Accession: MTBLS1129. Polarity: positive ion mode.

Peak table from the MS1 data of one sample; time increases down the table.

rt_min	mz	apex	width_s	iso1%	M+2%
6.45	422.302	1.4e4	4	23	-
6.45	508.750	7.0e3	2	-	-
6.45	791.970	5.7e3	3	85	-
6.45	239.633	1.7e4	4	-	-
6.45	529.289	9.9e3	2	37	-
6.45	497.751	8.7e3	4	-	-
6.45	489.778	8.0e3	3	54	-
6.45	498.782	6.2e3	3	-	-
6.45	397.269	5.8e3	3	-	-
6.46	757.924	1.6e4	3	86	-
6.46	470.287	1.3e4	3	65	-
6.46	435.217	1.0e4	3	23	-
6.46	939.570	1.0e4	4	56	31
6.46	738.947	7.7e3	3	41	-
6.46	184.072	3.6e4	5	-	-
6.46	917.598	1.9e4	3	43	19
6.46	715.893	5.7e3	4	75	-
6.47	526.892	2.7e4	3	-	-
6.47	533.842	2.6e4	4	-	-
6.47	533.341	2.2e4	3	38	-
6.47	500.803	1.7e4	3	-	-
6.47	759.971	1.5e4	3	39	-
6.47	282.652	1.5e4	4	-	-
6.47	981.608	1.3e4	3	60	33
6.47	550.315	1.3e4	4	49	-
6.47	280.955	1.2e4	3	-	-
6.47	525.577	1.1e4	2	-	-
6.47	282.164	7.5e3	3	-	-
6.47	794.015	6.3e3	3	118	-
6.47	420.286	4.4e4	3	24	-
6.47	284.292	3.8e4	3	20	-
6.47	801.997	3.7e4	3	91	-
6.47	273.663	1.8e4	3	-	-
6.47	875.584	1.8e4	3	43	19
6.47	477.779	1.4e4	3	-	-
6.47	510.284	1.3e4	3	-	-
6.47	552.318	1.2e4	3	63	-
6.47	590.328	1.1e4	9	39	27
6.47	395.255	1.1e4	3	23	-
6.47	499.531	1.0e4	3	-	-
6.47	507.286	9.2e3	4	31	-
6.47	288.642	8.2e3	4	32	-
6.48	913.530	4.1e4	3	43	19
6.48	717.945	3.8e4	3	68	-
6.48	417.236	3.0e4	4	20	-
6.48	289.654	2.7e4	10	30	-
6.48	364.259	2.3e4	4	19	-
6.48	736.917	1.8e4	3	74	-
6.48	508.284	1.8e4	3	46	-
6.48	474.227	1.8e4	4	-	-
6.48	770.960	1.4e4	3	83	-
6.48	373.870	1.2e4	4	60	-
6.48	230.635	1.2e4	3	36	-
6.48	435.224	9.7e3	2	-	-
6.48	998.088	9.3e3	2	43	-
6.48	449.779	8.8e3	3	-	-
6.48	897.557	7.9e3	3	57	33
6.48	460.499	7.5e3	3	-	-
6.48	870.491	7.3e3	3	51	-
6.48	709.954	6.7e3	3	93	-
6.48	501.297	6.5e3	3	61	-
6.48	506.786	5.9e3	3	49	-
6.48	456.217	3.0e4	5	-	-
6.48	240.096	1.3e4	3	-	-
6.48	230.638	1.2e4	3	-	-
6.48	494.214	1.1e4	2	-	-
6.48	251.149	1.1e4	3	-	-
6.48	290.639	1.0e4	6	-	-
6.48	451.212	8.8e3	4	-	-
6.48	476.747	7.9e3	3	-	-
6.48	728.929	7.6e3	3	79	-
6.48	482.584	6.2e3	2	-	-
6.49	260.658	2.9e4	2	-	-
6.49	518.774	1.3e4	4	-	-
6.49	251.152	1.0e4	5	-	-
6.49	451.208	9.1e3	4	-	-
6.49	510.788	8.3e3	3	-	-
6.49	506.280	1.3e4	6	-	-
6.49	247.630	9.4e3	2	-	-
6.49	562.312	7.6e3	5	-	-
6.50	522.249	1.7e4	3	-	-
6.50	257.598	8.8e3	5	-	-
6.50	644.262	6.0e3	12	-	-
6.51	321.209	2.0e4	1	-	-
6.51	280.091	5.9e3	6	-	-
6.51	167.987	5.7e3	28	-	-
6.52	327.287	8.3e3	4	-	-
6.52	594.352	1.8e4	3	33	35
6.52	548.374	1.1e4	3	31	-
6.52	414.358	1.0e4	2	-	-
6.52	621.438	9.6e3	24	-	-
6.52	300.990	7.4e3	6	-	-
6.53	459.243	1.3e4	4	-	-
6.53	305.661	8.2e3	4	40	-
6.53	363.319	5.8e3	3	-	-
6.53	260.133	2.0e4	3	-	-
6.54	542.310	5.6e3	3	-	-
6.54	629.312	2.1e4	7	25	-
6.54	539.272	6.3e3	2	-	-
6.54	362.237	6.1e3	5	-	-
